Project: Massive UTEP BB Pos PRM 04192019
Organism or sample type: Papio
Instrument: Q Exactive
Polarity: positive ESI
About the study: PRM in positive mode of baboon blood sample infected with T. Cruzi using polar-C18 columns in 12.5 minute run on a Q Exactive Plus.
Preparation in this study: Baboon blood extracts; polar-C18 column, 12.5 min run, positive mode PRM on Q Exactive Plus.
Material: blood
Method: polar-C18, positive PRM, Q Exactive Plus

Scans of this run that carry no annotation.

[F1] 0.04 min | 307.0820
55.935[164]; 57.935[669]; 70.071[163]; 72.938[131]; 113.870[145]; 113.964[191]; 180.888[149]; 182.889[184]; 197.875[171]; 197.891[85]; 199.891[404]; 208.883[192]; 217.901[142]; 225.869[63]; 226.893[83]; 237.870[71]; 255.881[999]; 260.886[78]; 264.872[80]; 265.869[84]; 278.897[224]; 283.876[656]

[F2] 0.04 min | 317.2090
55.935[89]; 59.902[46]; 62.029[37]; 72.938[63]; 84.960[158]; 113.964[157]; 141.958[72]; 159.969[40]; 180.887[61]; 198.898[37]; 208.883[155]; 265.867[84]; 266.873[328]; 276.856[51]; 281.861[608]; 283.875[273]; 284.882[67]; 293.860[999]; 293.893[58]; 294.865[220]; 299.871[210]; 306.810[60]

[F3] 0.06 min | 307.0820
57.935[831]; 70.071[244]; 72.937[88]; 84.960[90]; 113.869[114]; 113.964[102]; 180.887[92]; 182.888[335]; 197.875[140]; 197.891[66]; 199.891[479]; 208.884[107]; 217.902[87]; 226.893[79]; 237.871[97]; 255.840[67]; 255.881[999]; 260.885[90]; 265.870[66]; 266.872[64]; 278.897[102]; 283.876[554]

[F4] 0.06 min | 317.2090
55.935[81]; 72.938[106]; 84.960[221]; 113.964[58]; 157.914[60]; 206.888[79]; 208.883[80]; 265.867[87]; 266.872[350]; 281.860[792]; 282.864[64]; 283.875[266]; 293.859[999]; 294.867[299]; 299.871[125]; 311.870[100]

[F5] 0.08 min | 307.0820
55.935[62]; 57.935[658]; 70.071[170]; 72.938[72]; 84.960[62]; 113.870[177]; 182.888[260]; 197.874[76]; 197.891[68]; 199.890[449]; 208.883[96]; 209.885[61]; 217.902[66]; 226.894[56]; 237.871[66]; 255.881[999]; 264.874[82]; 265.869[57]; 266.875[49]; 278.896[181]; 283.876[616]; 284.875[48]

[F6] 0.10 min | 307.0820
57.936[614]; 70.072[256]; 84.960[71]; 113.871[69]; 113.964[70]; 180.888[92]; 182.888[263]; 197.874[87]; 197.891[172]; 199.891[468]; 208.884[80]; 209.884[73]; 217.902[79]; 225.870[92]; 226.893[191]; 235.894[69]; 237.871[106]; 243.881[83]; 255.881[999]; 265.874[210]; 278.899[245]; 283.876[645]

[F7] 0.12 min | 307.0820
54.006[61]; 57.935[614]; 70.071[162]; 70.074[91]; 84.960[91]; 113.870[114]; 182.888[120]; 197.874[69]; 197.891[58]; 199.891[370]; 208.883[230]; 217.901[177]; 225.870[70]; 226.895[84]; 227.892[64]; 237.872[87]; 241.300[58]; 255.840[67]; 255.881[999]; 265.874[71]; 278.898[188]; 283.875[642]

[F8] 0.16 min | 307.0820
56.965[56]; 57.936[655]; 70.071[119]; 70.075[94]; 113.964[66]; 180.887[70]; 182.888[201]; 197.876[85]; 197.892[72]; 199.891[381]; 208.883[273]; 209.884[70]; 217.901[215]; 226.893[110]; 227.893[64]; 235.894[64]; 237.872[62]; 243.881[89]; 255.881[999]; 264.873[62]; 278.897[238]; 283.876[610]

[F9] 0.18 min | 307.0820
55.935[120]; 57.935[614]; 70.071[121]; 70.074[186]; 84.960[102]; 109.101[84]; 182.888[248]; 197.891[140]; 199.891[358]; 208.883[106]; 217.901[91]; 237.870[115]; 255.881[999]; 260.886[93]; 264.873[135]; 265.870[91]; 278.897[242]; 283.876[697]; 297.717[73]

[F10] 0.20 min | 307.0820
57.936[662]; 70.072[288]; 72.938[67]; 84.960[116]; 113.870[74]; 113.964[76]; 180.888[111]; 182.888[146]; 197.875[112]; 197.891[79]; 199.891[389]; 208.883[111]; 217.902[81]; 225.870[111]; 226.895[96]; 237.871[107]; 255.880[999]; 256.879[67]; 265.876[66]; 266.872[111]; 278.895[185]; 283.877[628]

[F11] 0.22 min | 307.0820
55.935[124]; 57.935[675]; 70.071[114]; 70.075[138]; 72.938[91]; 113.870[139]; 180.888[98]; 182.888[260]; 197.875[110]; 197.891[218]; 199.890[277]; 208.883[382]; 209.883[114]; 217.901[121]; 236.876[80]; 237.871[79]; 255.881[999]; 264.872[80]; 265.873[253]; 278.898[123]; 283.875[544]; 284.878[84]

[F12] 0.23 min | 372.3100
50.953[28]; 55.935[39]; 61.033[29]; 64.978[33]; 73.047[33]; 84.081[43]; 90.977[999]; 158.963[65]; 195.873[33]; 236.906[120]; 244.125[35]; 294.868[49]; 304.853[78]; 349.849[151]

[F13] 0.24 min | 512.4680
80.983[46]; 90.977[999]; 104.029[53]; 121.048[56]; 143.984[59]; 158.964[88]; 189.071[51]; 191.076[123]; 226.951[100]; 228.285[50]; 240.255[55]; 424.449[52]

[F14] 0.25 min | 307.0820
62.982[30]; 70.073[106]; 82.066[28]; 90.977[899]; 100.076[27]; 110.931[49]; 116.992[40]; 132.003[533]; 132.913[88]; 164.920[999]; 165.990[26]; 180.894[44]; 187.972[211]; 197.963[30]; 219.945[189]; 238.907[100]; 289.138[34]

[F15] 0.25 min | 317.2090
95.061[60]; 107.060[50]; 122.071[99]; 136.037[54]; 138.052[47]; 143.031[50]; 152.082[218]; 164.921[39]; 176.081[60]; 180.894[999]; 191.040[54]; 191.076[461]; 197.089[195]; 198.087[174]; 206.092[25]; 222.087[70]; 236.102[41]; 248.881[283]; 252.097[91]; 264.096[42]; 282.108[26]; 300.117[44]

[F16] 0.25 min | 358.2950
96.922[128]; 164.920[999]; 186.912[36]; 222.879[285]; 232.908[97]; 290.866[86]

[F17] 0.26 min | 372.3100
62.982[201]; 80.948[382]; 90.977[999]; 98.919[65]; 100.917[219]; 120.003[945]; 158.963[70]; 164.920[56]; 166.916[57]; 177.024[49]; 186.912[648]; 204.922[57]; 219.084[69]; 235.958[164]; 236.906[260]; 244.869[69]; 246.867[66]; 311.383[45]; 311.917[48]; 314.122[92]

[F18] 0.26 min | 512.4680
80.948[999]; 82.945[909]; 90.977[63]; 96.922[95]; 140.903[77]; 150.013[45]; 164.919[50]; 191.040[43]; 198.862[103]; 200.859[88]; 206.894[64]; 208.890[165]; 210.888[53]; 216.922[67]; 218.920[42]; 221.018[42]; 256.821[72]; 258.817[198]; 260.814[70]; 266.849[109]; 268.846[94]; 280.091[68]

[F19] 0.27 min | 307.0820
62.982[41]; 70.072[21]; 80.948[39]; 112.895[22]; 118.087[70]; 120.987[21]; 132.003[88]; 132.987[38]; 134.019[127]; 162.998[37]; 173.029[75]; 180.894[130]; 181.008[82]; 186.912[66]; 187.972[49]; 191.040[999]; 191.076[187]; 219.944[39]; 238.853[40]; 246.867[44]

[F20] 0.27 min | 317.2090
80.948[999]; 82.945[686]; 140.903[43]; 191.040[115]; 198.862[104]; 200.859[51]; 256.820[24]; 258.817[34]

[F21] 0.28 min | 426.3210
62.982[40]; 80.948[575]; 82.945[151]; 96.922[310]; 112.896[114]; 114.893[55]; 120.003[118]; 134.019[724]; 135.003[999]; 140.068[125]; 164.920[239]; 173.030[38]; 191.040[847]; 191.076[133]; 192.043[130]; 232.894[30]; 249.935[49]; 250.919[51]; 251.933[34]; 252.917[36]; 290.865[40]; 310.873[51]

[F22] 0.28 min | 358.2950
80.948[465]; 82.945[43]; 96.922[999]; 104.992[35]; 106.951[41]; 112.896[30]; 114.893[53]; 120.003[40]; 164.029[51]; 164.920[726]; 174.014[117]; 179.077[36]; 179.091[35]; 181.008[52]; 184.094[87]; 186.911[55]; 197.100[89]; 221.101[53]; 222.880[225]; 227.228[28]; 239.111[168]; 290.866[55]

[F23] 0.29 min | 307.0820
62.982[39]; 70.073[22]; 74.097[132]; 75.100[74]; 80.948[29]; 104.993[39]; 112.896[20]; 118.086[24]; 120.987[28]; 132.003[46]; 132.987[21]; 134.018[49]; 135.003[589]; 140.068[999]; 141.072[621]; 162.997[45]; 181.008[132]; 187.973[22]; 191.040[408]; 191.076[90]; 219.945[21]; 246.867[20]

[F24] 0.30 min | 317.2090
62.982[64]; 80.948[999]; 82.945[718]; 134.019[41]; 135.003[91]; 137.007[40]; 138.907[23]; 140.903[43]; 143.032[21]; 154.969[113]; 158.964[23]; 173.029[24]; 181.008[53]; 191.040[477]; 191.076[53]; 198.862[93]; 200.859[60]; 200.974[37]; 212.972[36]; 258.818[30]; 258.933[36]; 280.961[57]

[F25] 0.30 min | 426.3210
80.948[186]; 82.945[39]; 96.922[55]; 134.019[29]; 135.003[999]; 136.006[26]; 140.068[118]; 164.920[21]; 174.014[56]; 191.040[51]; 192.961[36]; 250.920[78]; 252.917[57]; 308.878[43]; 310.875[62]

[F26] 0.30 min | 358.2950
62.982[56]; 80.948[406]; 96.922[892]; 120.003[120]; 134.019[72]; 135.003[999]; 140.068[119]; 162.050[71]; 164.029[85]; 164.920[329]; 174.014[522]; 184.980[106]; 186.912[67]; 189.073[62]; 222.880[109]; 231.972[172]; 232.898[69]; 242.939[72]; 245.074[46]; 247.016[101]; 289.929[75]; 299.959[64]

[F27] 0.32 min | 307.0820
62.982[44]; 70.073[23]; 74.097[140]; 75.100[68]; 80.948[46]; 104.993[41]; 112.896[23]; 118.087[45]; 120.987[28]; 132.003[56]; 132.987[23]; 134.019[59]; 135.003[615]; 140.068[999]; 141.072[634]; 162.997[39]; 173.030[27]; 180.894[30]; 181.008[132]; 191.040[536]; 191.076[98]; 219.945[34]

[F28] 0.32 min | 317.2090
62.982[51]; 80.948[999]; 82.945[667]; 104.993[24]; 134.019[69]; 135.003[106]; 137.007[30]; 140.068[37]; 140.903[40]; 154.969[51]; 162.997[28]; 173.029[41]; 181.008[68]; 191.040[763]; 191.076[89]; 198.862[87]; 199.991[24]; 200.859[45]; 200.974[21]; 256.819[36]; 258.818[31]; 280.963[21]

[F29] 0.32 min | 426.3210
80.948[212]; 82.945[49]; 96.922[112]; 120.003[28]; 134.019[43]; 135.003[999]; 136.005[24]; 140.068[111]; 164.919[33]; 174.013[29]; 191.040[67]; 192.961[46]; 232.894[34]; 250.920[100]; 252.917[54]; 308.878[48]; 310.875[79]

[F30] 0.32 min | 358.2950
62.982[60]; 80.948[337]; 96.922[999]; 120.003[182]; 134.019[45]; 135.003[531]; 140.068[107]; 162.050[90]; 164.029[124]; 164.920[275]; 174.014[221]; 184.979[100]; 186.912[88]; 189.073[49]; 222.879[61]; 231.972[74]; 232.894[104]; 239.110[79]; 242.938[85]; 245.073[65]; 247.016[58]; 341.140[55]

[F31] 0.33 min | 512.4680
62.982[50]; 80.948[582]; 82.945[375]; 90.977[48]; 96.922[159]; 135.003[999]; 150.977[120]; 160.034[154]; 162.050[105]; 164.029[50]; 176.066[76]; 198.862[48]; 206.893[52]; 208.891[48]; 216.922[65]; 219.084[49]; 250.920[50]; 258.817[83]; 260.948[172]; 270.977[116]; 308.878[47]; 318.905[45]

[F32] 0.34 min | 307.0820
62.982[48]; 70.073[25]; 74.097[28]; 80.948[74]; 104.992[34]; 132.003[103]; 132.913[27]; 132.987[31]; 134.018[37]; 135.003[185]; 140.068[180]; 141.072[131]; 162.998[45]; 173.029[61]; 181.008[99]; 186.912[27]; 187.973[38]; 191.040[999]; 191.076[137]; 219.945[51]

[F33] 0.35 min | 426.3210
80.948[176]; 82.945[48]; 134.019[30]; 135.003[999]; 136.006[28]; 191.040[145]; 191.077[22]; 192.961[43]; 250.920[97]; 252.917[61]; 308.878[54]; 310.875[67]

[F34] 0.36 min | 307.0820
62.982[62]; 74.097[40]; 80.948[208]; 104.992[51]; 118.086[22]; 132.003[157]; 132.986[33]; 134.019[39]; 135.003[118]; 140.068[253]; 141.072[192]; 162.998[56]; 164.930[46]; 173.029[55]; 181.008[138]; 186.911[50]; 187.973[60]; 191.040[999]; 191.076[182]; 192.025[21]; 219.945[83]

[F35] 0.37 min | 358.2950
62.982[272]; 80.948[999]; 82.945[114]; 104.992[101]; 120.003[56]; 135.003[190]; 136.037[108]; 137.069[60]; 162.997[60]; 164.920[193]; 174.013[251]; 179.078[56]; 181.008[379]; 184.888[56]; 184.980[309]; 189.073[77]; 192.024[108]; 197.101[63]; 239.110[253]; 239.235[58]; 242.937[245]; 341.142[109]

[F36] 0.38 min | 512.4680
62.982[189]; 80.948[544]; 82.945[328]; 96.922[557]; 98.919[277]; 104.107[144]; 135.003[190]; 160.034[254]; 162.013[164]; 162.050[430]; 164.029[220]; 164.918[359]; 164.930[241]; 176.066[999]; 186.911[341]; 220.067[138]; 221.019[156]; 234.023[119]; 244.869[264]; 280.092[235]; 302.829[143]; 338.118[313]

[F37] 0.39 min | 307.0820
62.982[102]; 70.072[30]; 80.948[202]; 82.945[58]; 104.992[29]; 132.003[148]; 132.987[30]; 135.003[457]; 140.068[278]; 141.072[206]; 162.997[71]; 164.920[93]; 164.930[82]; 173.029[62]; 180.894[36]; 181.008[157]; 186.912[116]; 187.973[56]; 191.040[999]; 191.076[197]; 219.944[63]; 246.869[49]

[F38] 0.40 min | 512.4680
62.982[284]; 80.948[644]; 82.945[284]; 96.922[339]; 98.919[147]; 135.003[345]; 150.976[141]; 156.948[69]; 162.013[126]; 162.050[376]; 164.029[54]; 164.919[486]; 164.930[218]; 176.065[999]; 186.912[312]; 214.006[60]; 220.067[54]; 244.870[183]; 248.086[67]; 280.090[68]; 302.828[108]; 338.119[312]

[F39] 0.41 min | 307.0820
62.982[92]; 70.072[63]; 74.097[46]; 80.948[215]; 82.945[92]; 132.003[150]; 132.987[37]; 135.003[999]; 140.068[417]; 141.071[206]; 162.997[44]; 164.920[128]; 164.932[165]; 180.894[122]; 181.008[170]; 186.912[47]; 187.971[46]; 191.040[787]; 191.076[162]; 192.024[31]; 219.944[73]; 246.868[81]

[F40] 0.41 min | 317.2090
62.982[78]; 80.948[999]; 82.945[619]; 135.003[54]; 138.906[23]; 140.904[32]; 143.031[29]; 152.082[29]; 154.969[109]; 158.964[29]; 164.931[46]; 191.040[120]; 196.095[21]; 197.053[30]; 198.862[80]; 200.859[55]; 200.974[91]; 212.972[42]; 258.818[29]; 258.933[78]; 273.106[31]; 280.961[58]

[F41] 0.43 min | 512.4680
62.982[281]; 80.948[672]; 82.945[305]; 96.922[336]; 98.919[173]; 104.992[45]; 135.003[417]; 150.976[67]; 156.948[84]; 162.013[92]; 162.050[391]; 164.919[630]; 164.932[88]; 176.066[999]; 186.912[177]; 221.018[60]; 244.871[150]; 248.087[50]; 280.092[146]; 300.951[51]; 338.116[313]; 338.919[53]

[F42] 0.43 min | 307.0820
62.982[124]; 70.072[69]; 74.097[112]; 75.100[43]; 80.948[282]; 82.945[161]; 132.003[100]; 132.987[31]; 135.003[999]; 140.068[730]; 141.072[563]; 162.998[36]; 164.918[349]; 164.930[232]; 180.894[143]; 181.008[139]; 186.912[53]; 191.040[500]; 191.077[153]; 192.024[61]; 219.945[40]; 238.853[63]

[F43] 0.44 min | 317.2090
62.982[156]; 80.948[999]; 82.945[603]; 135.003[115]; 140.903[45]; 143.031[60]; 144.978[72]; 152.082[93]; 154.969[245]; 158.964[55]; 164.930[61]; 172.973[77]; 191.040[141]; 197.052[40]; 197.100[27]; 198.086[57]; 198.862[95]; 200.859[50]; 200.975[82]; 212.971[99]; 258.933[114]; 280.962[127]

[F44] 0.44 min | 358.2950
62.982[185]; 80.948[613]; 96.922[54]; 104.885[37]; 110.072[37]; 132.987[38]; 135.003[999]; 164.920[544]; 174.014[302]; 184.980[57]; 189.073[252]; 192.024[189]; 200.040[39]; 222.879[91]; 231.973[61]; 237.809[42]; 239.103[40]; 242.037[52]; 268.951[184]; 297.152[49]; 298.962[164]; 340.113[36]

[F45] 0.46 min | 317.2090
62.982[227]; 80.948[191]; 82.945[86]; 143.031[268]; 144.034[118]; 144.978[222]; 154.969[999]; 164.919[98]; 172.973[140]; 190.983[150]; 194.961[148]; 196.094[167]; 197.098[317]; 202.065[97]; 212.972[374]; 237.129[98]; 238.951[140]; 244.995[149]; 258.980[149]; 280.961[477]; 281.119[110]; 299.128[112]

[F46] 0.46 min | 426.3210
51.962[52]; 62.982[284]; 80.948[606]; 82.945[90]; 96.922[56]; 132.987[95]; 135.003[999]; 154.969[286]; 164.920[267]; 170.943[95]; 174.014[208]; 176.066[69]; 210.936[56]; 224.898[187]; 228.949[53]; 231.973[55]; 258.981[74]; 296.935[95]; 306.976[72]; 310.876[61]; 367.976[60]; 380.967[60]

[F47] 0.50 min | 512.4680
62.982[27]; 80.948[33]; 164.920[164]; 176.066[999]; 177.069[24]; 188.065[32]; 206.071[28]; 226.045[23]; 234.023[73]; 248.086[146]; 338.118[295]; 339.122[27]; 396.079[33]; 421.954[20]

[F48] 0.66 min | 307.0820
56.966[153]; 70.066[184]; 70.072[177]; 70.075[579]; 89.032[108]; 105.034[117]; 111.997[100]; 120.081[113]; 153.970[101]; 164.920[999]; 195.843[122]; 261.064[257]; 266.012[129]; 271.982[119]; 279.016[160]; 279.074[120]

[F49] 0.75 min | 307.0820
70.066[473]; 70.075[999]; 164.920[801]; 260.870[189]

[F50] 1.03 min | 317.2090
56.965[193]; 75.900[164]; 84.081[227]; 97.980[176]; 175.976[738]; 203.970[207]; 244.885[403]; 246.000[181]; 261.821[196]; 266.873[227]; 281.859[748]; 293.860[999]; 317.210[237]

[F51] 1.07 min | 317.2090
50.004[193]; 84.960[284]; 98.976[437]; 128.951[199]; 132.958[362]; 137.873[215]; 175.977[873]; 203.022[345]; 216.890[256]; 232.893[233]; 281.860[999]; 293.861[499]; 304.855[211]

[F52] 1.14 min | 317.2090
72.937[383]; 90.948[274]; 98.976[523]; 99.928[212]; 175.976[546]; 185.012[396]; 203.022[493]; 221.033[294]; 221.982[301]; 255.856[283]; 281.860[999]; 283.874[305]; 293.860[521]

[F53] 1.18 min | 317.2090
101.958[176]; 130.065[218]; 203.023[222]; 244.886[275]; 266.873[434]; 281.861[458]; 293.860[999]

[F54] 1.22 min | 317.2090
84.045[241]; 84.960[298]; 130.065[215]; 146.060[230]; 211.003[185]; 216.195[185]; 244.884[300]; 266.873[333]; 272.843[191]; 281.860[917]; 293.860[999]; 294.864[195]; 317.207[290]

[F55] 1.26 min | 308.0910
70.031[837]; 97.028[217]; 135.068[950]; 166.098[149]; 261.972[999]; 280.859[175]

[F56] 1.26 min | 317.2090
84.045[179]; 84.960[179]; 94.024[203]; 178.894[168]; 205.901[164]; 208.884[219]; 216.892[198]; 281.858[189]; 283.875[220]; 293.859[999]; 294.866[236]

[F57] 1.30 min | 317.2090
56.965[138]; 82.037[144]; 84.960[160]; 142.953[134]; 162.079[153]; 196.034[161]; 244.883[168]; 249.062[144]; 266.871[270]; 281.860[826]; 293.858[999]; 294.864[137]

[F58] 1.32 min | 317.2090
74.894[167]; 84.960[303]; 150.902[198]; 178.062[191]; 192.911[235]; 248.217[179]; 266.873[385]; 271.159[182]; 281.860[771]; 293.861[999]; 299.871[221]; 310.336[204]

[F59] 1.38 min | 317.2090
70.066[156]; 71.084[146]; 75.005[154]; 84.960[177]; 130.065[185]; 170.059[178]; 201.960[170]; 213.131[167]; 216.890[229]; 244.884[299]; 249.060[268]; 281.860[979]; 283.876[154]; 291.942[165]; 293.859[999]; 294.867[174]; 311.870[168]

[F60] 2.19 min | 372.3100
91.054[232]; 110.071[483]; 116.967[96]; 144.081[223]; 144.942[150]; 191.017[126]; 237.135[112]; 249.159[999]; 260.040[921]; 276.170[418]; 294.181[698]; 301.065[549]; 326.206[191]; 327.047[149]; 340.186[123]; 345.056[403]

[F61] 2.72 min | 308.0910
70.032[99]; 86.097[30]; 95.061[113]; 110.071[92]; 120.056[100]; 133.063[442]; 134.071[146]; 146.071[212]; 160.087[84]; 168.076[30]; 180.076[27]; 181.017[113]; 192.076[28]; 199.028[110]; 216.149[198]; 244.144[999]; 246.160[98]; 262.154[472]; 262.990[138]; 264.171[92]; 281.000[34]; 290.150[558]

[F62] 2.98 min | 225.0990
67.055[104]; 68.058[40]; 70.082[35]; 81.070[36]; 95.086[34]; 116.966[38]; 125.015[664]; 126.019[758]; 127.012[203]; 145.097[39]; 152.034[48]; 154.073[35]; 155.081[57]; 164.034[112]; 166.014[48]; 179.061[55]; 180.065[466]; 181.059[81]; 190.049[92]; 207.076[65]; 208.060[999]; 209.054[198]

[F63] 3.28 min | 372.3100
56.050[255]; 67.055[283]; 70.066[417]; 72.081[265]; 81.070[488]; 84.045[420]; 84.081[586]; 86.097[562]; 88.040[298]; 89.060[313]; 93.070[276]; 104.107[578]; 110.071[535]; 120.081[444]; 123.044[295]; 132.973[267]; 140.068[999]; 180.142[260]; 184.073[504]; 350.890[282]
